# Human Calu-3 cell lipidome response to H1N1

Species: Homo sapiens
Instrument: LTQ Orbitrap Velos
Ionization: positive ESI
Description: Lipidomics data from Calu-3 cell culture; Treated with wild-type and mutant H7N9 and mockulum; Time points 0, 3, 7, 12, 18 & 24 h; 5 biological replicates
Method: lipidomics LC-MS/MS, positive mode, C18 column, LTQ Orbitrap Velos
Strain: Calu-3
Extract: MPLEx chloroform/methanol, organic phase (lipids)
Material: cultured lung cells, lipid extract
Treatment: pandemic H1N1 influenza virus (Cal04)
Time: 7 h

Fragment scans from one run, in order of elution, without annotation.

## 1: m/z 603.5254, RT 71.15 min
>70%: 95.0844 | 30-70%: 93.0688; 97.1001; 109.0999; 121.0997; 135.1151 | 10-30%: 107.0843; 111.1155; 123.1153; 149.1305 | <10%: 137.1307; 163.1461; 247.2387; 265.2492

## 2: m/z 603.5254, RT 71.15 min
>70%: 265.1965 | 10-30%: 247.2198; 321.2606; 339.2771; 529.5020 | <10%: 135.0330; 149.0592; 151.1458; 163.1015; 165.0869; 323.3416; 347.2913; 511.5149; 547.5345

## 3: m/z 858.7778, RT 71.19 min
>70%: 603.6276 | 10-30%: 263.0231; 313.3356; 530.3673; 542.8662; 574.0434; 583.1602; 604.7408; 642.7693 | <10%: 333.8603; 457.9748; 476.8899; 669.0896; 670.1505

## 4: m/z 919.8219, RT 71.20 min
>70%: 577.5689 | 30-70%: 637.5109; 859.7014; 861.5579; 901.9893; 902.9240 | 10-30%: 592.6458; 603.4775; 635.3458; 649.5244; 651.6505; 663.6415; 886.8799; 888.7291

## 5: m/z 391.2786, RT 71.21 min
>70%: 149.1334; 239.8383; 279.0327; 293.3490; 333.2092; 341.3520 | 30-70%: 348.0638; 378.2368

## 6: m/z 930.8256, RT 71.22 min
>70%: 630.5446; 631.5491 | 30-70%: 95.0844; 184.0707; 602.5158; 603.5199; 604.5326; 605.5316 | 10-30%: 109.0997; 121.0997; 265.2498; 629.5433; 632.5617; 633.5632

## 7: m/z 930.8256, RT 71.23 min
>70%: 631.6328; 913.9064 | 30-70%: 630.6260 | 10-30%: 602.6514; 603.6464; 604.6084; 605.6052; 627.6545; 629.7563; 632.7844; 633.7498; 647.6408; 649.7239; 895.8735

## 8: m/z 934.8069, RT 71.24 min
>70%: 184.0705 | 10-30%: 311.2903; 630.5396; 651.5221; 652.5269 | <10%: 95.0844; 100.1106; 185.0740; 283.2595; 602.5162; 604.5310; 624.4963; 626.5117; 654.5463

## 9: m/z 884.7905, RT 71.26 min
>70%: 184.0705 | 10-30%: 185.0741 | <10%: 124.9980; 186.0746; 579.5173; 601.4970

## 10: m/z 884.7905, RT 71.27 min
>70%: 601.5917; 603.6595; 627.6270 | 30-70%: 600.7054; 602.6188; 628.7302; 867.9080 | 10-30%: 555.6566; 578.5666; 579.6765; 585.5682; 625.6371; 626.7480; 629.5656

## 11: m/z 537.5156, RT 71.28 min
>70%: 282.2751; 537.5229 | 30-70%: 95.0843; 97.0999; 109.0997; 123.1153; 239.2336; 299.3013; 300.0580 | 10-30%: 149.0423; 281.0468; 282.0475; 299.0575; 416.0314

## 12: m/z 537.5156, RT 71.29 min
>70%: 281.2671 | 30-70%: 225.2668; 297.2949 | 10-30%: 127.1170; 141.0961; 155.0521; 239.2962; 252.9561; 263.3275; 481.2294 | <10%: 151.1259; 164.9564; 520.7629; 528.0779

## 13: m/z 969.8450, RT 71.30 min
>70%: 951.0785; 952.0344 | 10-30%: 313.1750; 510.6158; 576.0780; 636.5088; 658.7560; 713.5438; 786.7905; 871.6951; 881.8849; 908.8218; 913.8661; 946.7114

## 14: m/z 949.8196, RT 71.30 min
>70%: 184.0703 | 10-30%: 311.2872 | <10%: 156.8125; 161.9482; 180.8101; 183.7815; 225.0728; 233.8501; 287.0427; 308.0262; 331.2574; 448.3119; 532.5295; 740.7524

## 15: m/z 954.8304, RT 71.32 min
>70%: 95.0843 | 30-70%: 93.0687; 109.0997; 121.0995; 123.1152; 135.1149 | 10-30%: 97.0999; 107.0841; 119.0840; 133.0993; 137.1306; 149.1302; 655.5563; 657.5717

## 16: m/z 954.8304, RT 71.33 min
>70%: 937.8853 | 30-70%: 655.6787; 937.2416 | 10-30%: 574.4995; 601.5398; 627.6453; 657.6809; 938.5660 | <10%: 548.4910; 599.6294; 626.3458; 895.2343; 912.7850; 935.8568

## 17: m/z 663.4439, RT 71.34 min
>70%: 607.4009 | 10-30%: 551.3774 | <10%: 212.0912; 227.0959; 235.2471; 257.1954; 368.3200; 379.2607; 407.4046; 606.0245; 608.0590; 645.4385; 655.1824; 660.4620

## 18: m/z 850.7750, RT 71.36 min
>70%: 551.5317; 577.5676 | 10-30%: 549.6195; 579.5891 | <10%: 523.6550; 605.6924; 833.7878

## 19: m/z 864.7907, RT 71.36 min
>70%: 565.5103; 577.5100; 591.5248 | 10-30%: 95.0843; 97.0999; 109.0997; 123.1151; 239.2328; 265.2486; 551.4941; 563.4933; 605.5396 | <10%: 137.1304; 537.4781

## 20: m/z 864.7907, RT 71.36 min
>70%: 311.3256; 565.6808; 591.7304 | 30-70%: 509.6080; 551.8643; 577.6288; 706.9957; 847.9941 | 10-30%: 213.0712; 605.4695; 623.6919; 635.6120; 636.6659; 763.5317

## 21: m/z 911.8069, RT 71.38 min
>70%: 95.0844 | 30-70%: 97.1000; 109.0998; 121.0997; 123.1153; 135.1150; 184.0708 | 10-30%: 93.0687; 107.0841; 119.0841; 133.0996; 149.1305; 289.2490; 911.7965

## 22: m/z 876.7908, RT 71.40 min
>70%: 577.5105; 603.5259 | 30-70%: 575.4960; 579.5263 | 10-30%: 95.0844; 109.0998; 265.2490; 313.2687 | <10%: 97.1000; 121.0996; 123.1152; 239.2336; 551.4939; 605.5413

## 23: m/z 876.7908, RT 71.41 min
>70%: 577.5317 | 30-70%: 575.5444; 579.6007; 603.5718 | 10-30%: 551.5034; 605.6090; 859.8522 | <10%: 549.5670; 604.6852; 876.7877

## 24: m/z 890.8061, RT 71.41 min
>70%: 591.5257 | 30-70%: 577.5106; 617.5416 | 10-30%: 95.0844; 97.1000; 109.0998; 265.2487; 603.5258 | <10%: 121.0996; 123.1153; 135.1149; 279.2645; 563.4950; 605.5411

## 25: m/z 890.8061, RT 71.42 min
>70%: 591.5737 | 30-70%: 577.5308; 617.5914 | 10-30%: 563.5509; 603.5671; 873.8901 | <10%: 565.6652; 589.5436; 605.5789; 631.6505

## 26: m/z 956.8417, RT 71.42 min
>70%: 95.0844; 656.5594; 657.5647 | 30-70%: 109.0999; 121.0995; 123.1153; 135.1149; 629.5354; 631.5494; 658.5768; 659.5798 | 10-30%: 628.5286; 630.5473; 633.5623

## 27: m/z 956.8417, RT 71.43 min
>70%: 939.8369 | 10-30%: 656.7494; 657.6810 | <10%: 574.4690; 604.6016; 627.7015; 628.6698; 629.6935; 630.7437; 633.6456; 659.7338; 673.7106; 921.8695; 938.2166

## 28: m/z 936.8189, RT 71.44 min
>70%: 919.8966 | 10-30%: 589.7206; 590.5979; 625.4159; 637.5656; 651.6794; 652.5797; 653.5388; 654.6316; 918.9324 | <10%: 587.6102; 591.6591; 626.6229; 629.7085

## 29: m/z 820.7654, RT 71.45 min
>70%: 788.9071 | 30-70%: 674.8060; 802.7745 | 10-30%: 184.1646; 399.4024; 434.4718; 564.6360; 580.4253; 591.6686; 697.6440; 783.5521; 784.9019; 787.0480; 803.6793

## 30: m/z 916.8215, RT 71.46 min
>70%: 617.5419 | 30-70%: 603.5261 | 10-30%: 95.0844; 109.0998; 121.0996; 135.1150; 265.2490; 589.5103; 631.5570 | <10%: 97.1000; 123.1153; 149.1304; 247.2386; 279.2643

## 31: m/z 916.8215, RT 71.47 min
>70%: 916.8260 | 30-70%: 617.6006 | 10-30%: 603.5810; 899.8282 | <10%: 585.6406; 586.6476; 589.6117; 591.4307; 601.6215; 629.6099; 631.6276; 633.5581; 634.5951; 643.7727

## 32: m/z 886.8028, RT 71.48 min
>70%: 602.6996; 868.9446 | 30-70%: 601.5794; 630.6674; 631.5052 | 10-30%: 527.6302; 537.5825; 573.8872; 603.6478; 604.6324; 612.7705; 629.5818; 840.9944; 869.8774

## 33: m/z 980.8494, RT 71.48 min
>70%: 681.5718 | 30-70%: 95.0844; 109.0998; 121.0996; 135.1150; 265.2490; 603.5261; 683.5880 | 10-30%: 97.1000; 107.0843; 123.1153; 149.1304; 631.5574; 653.5405

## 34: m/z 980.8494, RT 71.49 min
>70%: 963.8862 | 10-30%: 603.5984; 681.6583 | <10%: 574.5117; 599.6753; 627.5715; 629.6957; 631.6973; 634.6132; 653.6224; 655.7710; 683.6559; 685.7894; 945.8601

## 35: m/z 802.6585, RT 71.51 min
>70%: 183.9836 | <10%: 472.5286; 482.5230; 519.5995; 546.4519; 550.5153; 577.5533; 619.6551; 624.6818; 663.4332; 724.8300; 784.7963; 785.8635

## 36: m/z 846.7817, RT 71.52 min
>70%: 846.7722 | 30-70%: 184.0040 | 10-30%: 549.7072; 601.6727; 661.7162; 787.7274; 829.0800; 829.8751 | <10%: 573.6669; 575.8148; 590.0710; 603.7162; 720.2073; 814.7965

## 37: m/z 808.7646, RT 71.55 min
>70%: 749.5828; 791.3967 | 30-70%: 184.0550; 212.1680; 311.1969; 423.3535; 603.5270; 639.7262; 765.7078; 790.1766; 799.2266 | 10-30%: 532.6118; 563.7585; 752.5491

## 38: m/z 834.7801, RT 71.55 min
>70%: 816.7179; 817.8419 | 30-70%: 184.0635; 324.3474; 547.3950; 649.5208; 774.7385; 800.8951; 802.5608 | 10-30%: 321.2064; 514.4810; 596.7474; 636.6473; 776.9788

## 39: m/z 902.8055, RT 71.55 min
>70%: 603.5254 | 30-70%: 95.0843; 109.0997; 579.5256; 601.5106; 605.5408; 629.5405 | 10-30%: 97.0999; 121.0995; 123.1151; 135.1147; 184.0704; 265.2488; 577.5099

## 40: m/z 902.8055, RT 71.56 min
>70%: 601.6673; 843.6833; 885.9160 | 30-70%: 579.6649; 603.7255; 605.6934; 629.5206 | 10-30%: 548.5741; 577.4532; 631.6062; 766.9004; 828.9834; 883.9725; 884.9556

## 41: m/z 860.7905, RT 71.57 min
>70%: 587.7023; 604.8352; 608.3247; 664.7891; 801.8483 | 30-70%: 226.9954; 370.3411; 509.2715; 531.3394; 533.5155; 590.5155; 609.4406; 817.8121; 818.9911

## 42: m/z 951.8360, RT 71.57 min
>70%: 934.0323 | 30-70%: 891.7227; 934.9574 | 10-30%: 548.4900; 574.5990; 606.7258; 624.7909; 625.6390; 746.7954; 760.3917; 848.3793; 863.8239; 893.3171; 933.1163

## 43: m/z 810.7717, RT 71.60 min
>70%: 537.4720 | 30-70%: 751.4886; 792.8292; 793.6219; 794.6692 | 10-30%: 509.4693; 523.5470; 538.2292; 551.6695; 565.5991; 630.9658; 698.6865 | <10%: 736.8950; 768.7401

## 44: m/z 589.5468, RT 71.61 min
>70%: 97.1000 | 30-70%: 95.0843; 111.1154 | 10-30%: 109.0998; 121.0995; 123.1153; 125.1307; 135.1149 | <10%: 93.0688; 107.0843; 137.1304; 149.1303; 247.2391; 265.2498

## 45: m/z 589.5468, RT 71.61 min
>70%: 307.3389 | 30-70%: 265.3152; 289.3416; 339.3383 | 10-30%: 135.1092; 149.1422; 163.1329; 165.1415; 177.1162; 195.2123; 251.2155; 321.3559; 325.2301; 515.5803

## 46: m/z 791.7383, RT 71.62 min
>70%: 184.0707 | 30-70%: 229.2126 | 10-30%: 97.1000; 111.1153; 257.2433 | <10%: 95.0844; 103.0743; 161.0196; 185.0735; 212.8056; 635.3336; 713.3741; 748.1185; 765.6769

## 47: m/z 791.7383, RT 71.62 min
>70%: 535.5321; 563.5682 | 10-30%: 523.5068 | <10%: 509.5752; 537.5698; 549.5804

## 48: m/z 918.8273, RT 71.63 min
>70%: 618.5446; 619.5475 | 30-70%: 95.0843; 109.0997; 604.5287; 605.5313; 617.5378 | 10-30%: 97.0999; 121.0994; 123.1153; 135.1149; 184.0705; 265.2493; 591.5187

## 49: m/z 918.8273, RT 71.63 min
>70%: 619.6004; 901.8481 | 30-70%: 604.6023; 605.5408; 617.5903; 618.5885 | 10-30%: 590.6267; 591.6372; 603.7250; 620.6088; 631.6063; 632.6753; 633.7452; 645.6118

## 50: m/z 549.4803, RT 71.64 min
>70%: 549.4794 | 30-70%: 95.0843; 109.0997 | 10-30%: 97.0999; 111.1153; 121.0995; 123.1151; 135.1149; 137.1305; 237.2177 | <10%: 149.1302; 211.2024; 239.2331; 265.2489

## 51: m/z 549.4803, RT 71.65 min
>70%: 237.1606; 265.1822 | 30-70%: 211.1534; 239.2025; 313.1951 | 10-30%: 123.0823; 135.0010; 151.1210; 219.2135; 247.2229; 285.2431; 293.3011; 321.3231; 475.5078

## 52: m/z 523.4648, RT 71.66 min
>70%: 523.4635 | 30-70%: 95.0843; 109.0997 | 10-30%: 97.0999; 123.1151; 211.2023; 239.2334 | <10%: 111.1153; 125.1311; 137.1305; 151.1459; 193.1925; 221.2217; 266.9953

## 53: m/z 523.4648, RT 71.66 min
>70%: 211.1381; 239.1937 | 10-30%: 123.1375; 137.1185 | <10%: 151.1165; 165.0367; 229.2326; 257.3178; 297.3499; 313.3527; 467.7752; 505.3696

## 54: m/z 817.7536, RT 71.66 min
>70%: 184.0704 | 10-30%: 97.0999; 111.1153; 185.0741 | <10%: 95.0842; 109.0996; 121.0995; 123.1152; 125.1306; 135.1147; 149.1302; 229.2127; 257.2437

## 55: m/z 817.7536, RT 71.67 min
>70%: 561.5377; 563.5641 | 30-70%: 535.5547; 589.5576 | 10-30%: 549.5237; 575.5249 | <10%: 281.1816; 293.2628; 321.2302; 537.5157; 543.4880; 743.7985; 799.9464

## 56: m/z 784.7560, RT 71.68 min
>70%: 766.7035 | 30-70%: 184.0254; 724.8689 | 10-30%: 461.2242; 487.1838; 551.4227; 575.5713; 580.7189; 626.8599; 662.1858; 725.5745; 743.8066; 764.8083; 767.6237

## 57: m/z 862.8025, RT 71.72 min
>70%: 845.9026 | 10-30%: 563.6162; 564.5062; 565.6667; 577.6312; 588.6823; 589.5728; 844.9799 | <10%: 537.7291; 559.7172; 562.6509; 578.5979; 591.4938; 827.9404

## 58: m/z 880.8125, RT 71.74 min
>70%: 578.5737; 579.5591; 606.5909; 607.5903 | 30-70%: 580.5619; 581.5608 | 10-30%: 552.5652; 553.5166; 577.5623; 605.5912; 863.8298 | <10%: 184.0237; 551.6143; 635.6223

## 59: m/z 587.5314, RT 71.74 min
>70%: 587.5313 | 30-70%: 97.0999; 111.1153 | 10-30%: 95.0843; 109.0997; 123.1152 | <10%: 121.0994; 125.1306; 135.1148; 137.1304; 149.1304; 163.1458; 263.2325; 529.4899

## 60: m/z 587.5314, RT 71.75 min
>70%: 307.2540 | 30-70%: 289.2472; 529.5360; 569.6198 | 10-30%: 135.0787; 149.1304; 163.1669; 263.1981; 305.2981; 319.3417; 321.3274; 405.4174; 527.5099; 531.5063
